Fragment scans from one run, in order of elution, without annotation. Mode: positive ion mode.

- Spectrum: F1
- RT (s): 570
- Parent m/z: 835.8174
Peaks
- 89.0605:157
- 119.0532:217
- 124.0748:78
- 133.0848:226
- 145.0640:75
- 147.0467:245
- 163.0786:75
- 166.0884:95
- 167.0551:176
- 177.1130:316
- 188.1021:105
- 207.1041:282
- 221.1371:115
- 239.0953:134
- 283.1716:79
- 833.6047:144
- 834.3158:865
- 835.8159:999

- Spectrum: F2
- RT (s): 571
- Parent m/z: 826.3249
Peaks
- 89.0607:136
- 119.0517:172
- 133.0862:329
- 163.0791:176
- 167.0527:141
- 177.1113:250
- 207.1014:159
- 221.1371:139
- 251.1277:163
- 255.2318:151
- 283.1736:143
- 569.3320:145
- 823.3423:196
- 823.6059:136
- 823.6873:670
- 824.0146:707
- 824.3530:999
- 824.6779:538

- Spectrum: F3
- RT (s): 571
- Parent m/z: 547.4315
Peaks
- 217.1228:29
- 263.1606:999
- 264.1646:195
- 265.1662:35
- 547.4296:212

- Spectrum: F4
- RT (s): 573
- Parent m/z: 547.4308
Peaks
- 167.0580:88
- 195.9657:120
- 223.0854:81
- 251.0999:74
- 263.1606:999
- 264.1663:196
- 267.1619:76
- 298.3462:72
- 305.1337:102
- 318.8935:92
- 323.1498:48
- 473.2818:81
- 544.4013:115
- 544.4503:111
- 545.3109:51
- 545.4019:62
- 547.4304:152

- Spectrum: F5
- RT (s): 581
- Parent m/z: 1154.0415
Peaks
- 89.0601:352
- 115.0756:307
- 119.0534:556
- 131.0703:151
- 133.0859:999
- 145.0690:187
- 147.0477:624
- 159.1009:265
- 163.0783:640
- 167.0547:148
- 177.1123:519
- 189.0938:376
- 207.1046:848
- 221.1385:216
- 233.1204:284
- 239.0961:206
- 251.1293:619
- 299.0618:160

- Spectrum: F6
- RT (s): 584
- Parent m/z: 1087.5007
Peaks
- 89.0606:210
- 115.0755:147
- 119.0522:543
- 133.0862:999
- 145.0678:135
- 147.0477:573
- 159.1010:189
- 163.0785:500
- 167.0552:151
- 177.1119:396
- 189.0943:272
- 207.1048:658
- 221.1405:146
- 233.1191:196
- 239.0948:208
- 251.1311:567
- 295.1563:167
- 299.0612:172

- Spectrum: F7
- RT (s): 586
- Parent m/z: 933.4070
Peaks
- 89.0598:225
- 119.0526:999
- 133.0853:707
- 147.0471:912
- 159.1013:170
- 163.0772:616
- 164.0789:186
- 167.0552:350
- 177.1125:328
- 189.0939:211
- 191.0724:137
- 207.1036:833
- 221.1376:160
- 225.0413:174
- 239.0946:229
- 251.1298:376
- 252.1331:135
- 299.0648:208

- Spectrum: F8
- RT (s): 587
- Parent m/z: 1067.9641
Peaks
- 89.0609:313
- 115.0761:162
- 119.0529:641
- 133.0856:999
- 145.0672:181
- 147.0472:494
- 159.0999:162
- 163.0787:591
- 177.1112:639
- 189.0938:331
- 191.0721:161
- 207.1040:832
- 208.1078:160
- 239.0931:241
- 251.1301:614
- 299.0636:233
- 355.0687:168
- 1067.9633:249

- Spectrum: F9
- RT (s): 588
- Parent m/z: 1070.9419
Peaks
- 89.0602:140
- 115.0766:79
- 119.0521:175
- 133.0852:211
- 147.0469:212
- 159.1016:79
- 163.0780:113
- 167.0544:68
- 177.1114:120
- 178.1170:67
- 189.0929:154
- 207.1037:312
- 239.0941:78
- 251.1305:164
- 1067.9659:76
- 1068.4611:78
- 1068.9626:70
- 1070.9426:999

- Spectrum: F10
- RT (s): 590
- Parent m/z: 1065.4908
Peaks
- 89.0607:336
- 115.0751:222
- 119.0531:500
- 133.0860:999
- 145.0672:190
- 147.0477:589
- 159.1009:274
- 163.0787:626
- 167.0562:188
- 177.1122:454
- 189.0947:344
- 207.1050:965
- 225.0426:167
- 233.1199:172
- 239.0950:235
- 251.1310:629
- 295.1573:188
- 299.0621:160

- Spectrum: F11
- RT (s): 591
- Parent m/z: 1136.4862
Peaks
- 89.0611:116
- 119.0528:153
- 133.0854:304
- 145.0695:138
- 147.0468:219
- 159.1016:151
- 163.0784:221
- 177.1117:168
- 189.0951:91
- 191.0746:97
- 207.1036:247
- 225.0437:91
- 233.1218:113
- 251.1306:241
- 1133.5101:179
- 1134.0128:131
- 1134.5057:218
- 1136.4852:999

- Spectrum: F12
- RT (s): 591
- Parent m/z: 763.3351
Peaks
- 119.0520:399
- 122.0646:228
- 133.0872:890
- 144.0771:228
- 163.0817:262
- 166.0910:379
- 167.0553:242
- 177.1115:999
- 188.1044:245
- 195.0558:286
- 195.1266:242
- 221.1380:317
- 225.0453:252
- 239.0959:256
- 283.1755:239
- 284.1761:269
- 299.0596:297
- 761.5676:269

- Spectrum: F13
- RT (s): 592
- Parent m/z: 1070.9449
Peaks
- 89.0591:68
- 115.0751:47
- 119.0523:97
- 133.0857:214
- 145.0675:57
- 147.0475:151
- 163.0791:163
- 177.1109:81
- 189.0937:67
- 207.1045:170
- 221.1384:45
- 239.0943:47
- 251.1308:127
- 1067.9608:92
- 1068.4664:81
- 1068.9657:74
- 1069.4429:633
- 1070.9451:999

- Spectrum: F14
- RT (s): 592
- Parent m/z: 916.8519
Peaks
- 89.0610:53
- 119.0520:137
- 120.0532:50
- 133.0853:91
- 147.0478:66
- 163.0793:133
- 165.0594:38
- 167.0543:59
- 177.1112:68
- 189.0924:50
- 207.1042:139
- 239.0941:47
- 251.1299:95
- 309.2781:44
- 913.6708:53
- 914.6719:71
- 915.3509:918
- 916.8515:999

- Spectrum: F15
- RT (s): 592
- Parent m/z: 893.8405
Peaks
- 119.0521:180
- 133.0873:176
- 134.0922:130
- 147.0483:186
- 163.0782:141
- 164.0732:71
- 165.0570:71
- 167.0543:97
- 207.1052:223
- 208.1058:84
- 239.0976:111
- 240.1013:97
- 283.2633:72
- 293.1720:93
- 299.0710:84
- 309.2759:67
- 891.5898:114
- 893.8389:999

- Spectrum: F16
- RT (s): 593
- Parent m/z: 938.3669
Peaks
- 89.0608:117
- 119.0516:124
- 133.0863:178
- 145.0669:35
- 147.0473:144
- 163.0779:140
- 167.0533:53
- 177.1115:83
- 189.0916:55
- 207.1045:122
- 208.1067:41
- 225.0443:35
- 227.0447:38
- 252.1304:38
- 283.2632:39
- 934.7066:44
- 936.6648:60
- 938.3650:999

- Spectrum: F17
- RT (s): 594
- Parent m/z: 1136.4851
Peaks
- 89.0617:142
- 115.0756:97
- 119.0523:200
- 120.0550:91
- 133.0860:400
- 147.0451:169
- 163.0784:165
- 177.1130:158
- 189.0941:151
- 191.0918:90
- 207.1043:240
- 239.0944:141
- 251.1300:105
- 252.1292:88
- 1133.5160:130
- 1133.9987:107
- 1134.5181:88
- 1136.4851:999

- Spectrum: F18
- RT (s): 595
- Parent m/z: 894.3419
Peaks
- 89.0617:54
- 119.0549:40
- 133.0870:107
- 145.0651:68
- 147.0488:71
- 163.0777:52
- 167.0561:45
- 177.1090:59
- 207.1045:40
- 239.0943:42
- 249.1518:42
- 251.1363:52
- 279.0833:35
- 283.2588:69
- 299.0618:37
- 613.4283:37
- 887.1828:37
- 894.3448:999

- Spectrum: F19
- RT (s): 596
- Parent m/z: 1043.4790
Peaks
- 89.0606:430
- 115.0768:156
- 119.0530:715
- 133.0862:999
- 145.0679:126
- 147.0471:829
- 159.1018:241
- 163.0791:434
- 167.0566:243
- 177.1130:329
- 189.0949:279
- 207.1046:619
- 208.1077:171
- 221.1356:144
- 239.0957:288
- 251.1322:389
- 299.0626:215
- 355.0701:166

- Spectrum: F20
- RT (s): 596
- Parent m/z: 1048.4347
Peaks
- 89.0597:55
- 119.0535:154
- 133.0856:139
- 134.0885:50
- 147.0463:113
- 159.1030:47
- 163.0789:90
- 177.1109:78
- 189.0926:40
- 207.1044:110
- 208.1043:45
- 239.0942:43
- 251.1294:96
- 277.1490:53
- 1045.9515:43
- 1046.4474:45
- 1046.7144:61
- 1048.4296:999

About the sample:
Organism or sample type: Homo sapiens
MS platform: maXis
Sample: clinical group: transplant recipients, chronic illness; material: face skin swab; treatment: immunosuppressant therapy after organ transplant; side: Right; extract: methanol 100%; method: reverse phase C18, ESI positive, maXis Impact HD; time: lab visit
Study: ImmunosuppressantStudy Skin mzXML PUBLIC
